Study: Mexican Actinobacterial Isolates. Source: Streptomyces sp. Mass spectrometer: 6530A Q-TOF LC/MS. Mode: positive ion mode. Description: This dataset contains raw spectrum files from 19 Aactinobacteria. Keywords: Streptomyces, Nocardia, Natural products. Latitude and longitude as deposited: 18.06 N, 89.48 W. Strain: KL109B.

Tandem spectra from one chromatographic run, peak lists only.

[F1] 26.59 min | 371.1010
129.1030 (12) / 174.0535 (72) / 176.0482 (100) / 177.0599 (20) / 178.0471 (25) / 197.0574 (17) / 204.0443 (21) / 205.0479 (25) / 206.0439 (36) / 207.0606 (22)

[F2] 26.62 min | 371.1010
83.0490 (8) / 175.0560 (13) / 176.0541 (100) / 177.0627 (20) / 197.0631 (8) / 204.0471 (15) / 206.0475 (11) / 207.0424 (37) / 219.0556 (9) / 317.2429 (8)

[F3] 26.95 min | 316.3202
57.0672 (9) / 71.0808 (5) / 85.1011 (4) / 106.0826 (10) / 211.1331 (8) / 316.3157 (100)

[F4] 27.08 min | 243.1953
71.0850 (38) / 113.0573 (100) / 224.9902 (16)

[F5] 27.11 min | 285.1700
121.0151 (100) / 121.8436 (5) / 122.8989 (8) / 219.0877 (20)

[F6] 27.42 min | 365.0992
73.0142 (12) / 100.9955 (5) / 130.0888 (19) / 174.0551 (100) / 199.0901 (18) / 199.2207 (8) / 204.0446 (48) / 233.0714 (20) / 236.0180 (37) / 250.0306 (26)

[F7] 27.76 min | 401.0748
87.0241 (24) / 88.0247 (9) / 174.0576 (100) / 174.8780 (20) / 176.1761 (7) / 269.9684 (29)

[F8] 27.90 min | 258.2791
58.0643 (100) / 194.1927 (28)

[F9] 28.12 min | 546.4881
89.0615 (41) / 95.0909 (8) / 159.1120 (13) / 173.1355 (14) / 182.1511 (9) / 469.7821 (7) / 498.4488 (15) / 512.7313 (7) / 528.4715 (35) / 546.4849 (100)

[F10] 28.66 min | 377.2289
57.0700 (100) / 57.3969 (2) / 84.3115 (3) / 95.0830 (21) / 156.4737 (5) / 157.5326 (2)

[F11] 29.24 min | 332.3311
58.0632 (34) / 91.0504 (25) / 240.2674 (100)

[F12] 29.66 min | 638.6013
67.0487 (27) / 70.0655 (100) / 71.0812 (34) / 83.0902 (26) / 115.0887 (22) / 116.0842 (18) / 117.0684 (16) / 283.2575 (77) / 311.2944 (50) / 351.2939 (14)

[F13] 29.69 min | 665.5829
55.0167 (8) / 70.0626 (40) / 85.0624 (32) / 109.0949 (8) / 115.0830 (100) / 135.1170 (27) / 351.3006 (21) / 365.3557 (21) / 369.3051 (18) / 524.4915 (9)

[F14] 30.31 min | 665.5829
70.0629 (27) / 83.0830 (24) / 95.0845 (33) / 115.0839 (100) / 116.0679 (36) / 327.3047 (5) / 352.2473 (17)

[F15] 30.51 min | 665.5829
70.0628 (28) / 83.0511 (34) / 115.0871 (100) / 116.0659 (21) / 304.2544 (2) / 352.2901 (5) / 392.3095 (16)

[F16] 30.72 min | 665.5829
83.0807 (14) / 115.0862 (100) / 153.3048 (5) / 161.5803 (5) / 161.6548 (21) / 164.6785 (13) / 309.2658 (19)

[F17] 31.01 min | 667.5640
95.0941 (29) / 115.0456 (5) / 115.0841 (100) / 117.0713 (10) / 121.0940 (35) / 133.0940 (12) / 137.1226 (10) / 254.2407 (21) / 352.2812 (33) / 369.3175 (23)

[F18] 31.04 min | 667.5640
70.0624 (100) / 114.0547 (66) / 115.0863 (75) / 254.2512 (58) / 283.7388 (14) / 352.2849 (12) / 369.3093 (10) / 370.2962 (12) / 567.9907 (28) / 651.9038 (13)

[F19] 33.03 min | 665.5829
81.0679 (10) / 83.0855 (48) / 115.0834 (100) / 467.1570 (4) / 663.9964 (9)

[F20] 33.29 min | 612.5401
70.0621 (42) / 115.0805 (100) / 116.0712 (25) / 277.2460 (14)

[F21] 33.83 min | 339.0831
55.0533 (12) / 67.0544 (19) / 102.0369 (11) / 111.1133 (39) / 160.0437 (59) / 186.0594 (100) / 220.0461 (32) / 221.9988 (12) / 223.9833 (11) / 339.0807 (19)

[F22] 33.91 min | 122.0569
80.0506 (100)

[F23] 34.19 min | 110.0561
68.9922 (100)

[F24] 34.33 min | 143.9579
58.9392 (9) / 69.9340 (11) / 98.9583 (100) / 102.9271 (12) / 102.9596 (3)

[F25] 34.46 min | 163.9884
81.9355 (18) / 84.9584 (26) / 95.9559 (8) / 95.9878 (3) / 98.9650 (8) / 100.9531 (9) / 122.9626 (36) / 148.0652 (100) / 148.1658 (2)

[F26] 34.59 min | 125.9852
84.9598 (100) / 85.0686 (3) / 85.1137 (5) / 86.0594 (26)

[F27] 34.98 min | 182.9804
56.9418 (91) / 81.0652 (20) / 96.9326 (20) / 97.9644 (100) / 109.9509 (16)

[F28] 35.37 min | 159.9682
56.9428 (25) / 97.9352 (7) / 97.9670 (100) / 98.1146 (10) / 100.9312 (19) / 115.9725 (28) / 141.9565 (18)

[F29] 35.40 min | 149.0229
56.3678 (13) / 129.9352 (97) / 149.0194 (100)

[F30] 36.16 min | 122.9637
81.9374 (100) / 82.3690 (4) / 95.9478 (73) / 122.9610 (18)

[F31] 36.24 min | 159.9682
56.9427 (17) / 97.9668 (100) / 100.9304 (49) / 110.9634 (23) / 115.9783 (10) / 118.9169 (2)

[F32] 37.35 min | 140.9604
72.9328 (10) / 81.9386 (5) / 99.0430 (20) / 108.9592 (100) / 122.9596 (48)

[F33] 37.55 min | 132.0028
72.9382 (14) / 85.9431 (28) / 88.9311 (8) / 90.9020 (100) / 90.9706 (18) / 113.9577 (51)

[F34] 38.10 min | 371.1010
73.0462 (100) / 266.9972 (28) / 285.7763 (15) / 299.6025 (3)

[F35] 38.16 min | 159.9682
56.9429 (59) / 97.9684 (100) / 99.0030 (6) / 100.9316 (21)

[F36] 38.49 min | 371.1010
250.9608 (70) / 251.0504 (5) / 266.9881 (100) / 281.0422 (24)

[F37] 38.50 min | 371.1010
73.0504 (87) / 73.3411 (5) / 90.9433 (14) / 169.5450 (8) / 248.5091 (4) / 266.9951 (100) / 286.4193 (10)

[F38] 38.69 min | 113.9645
72.9384 (100)

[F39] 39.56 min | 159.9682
56.9414 (12) / 97.9690 (100) / 98.1808 (2) / 98.4110 (15) / 98.6443 (5) / 98.7639 (2) / 100.9270 (6)

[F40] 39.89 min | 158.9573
72.9840 (100) / 96.9614 (32) / 142.0283 (4)
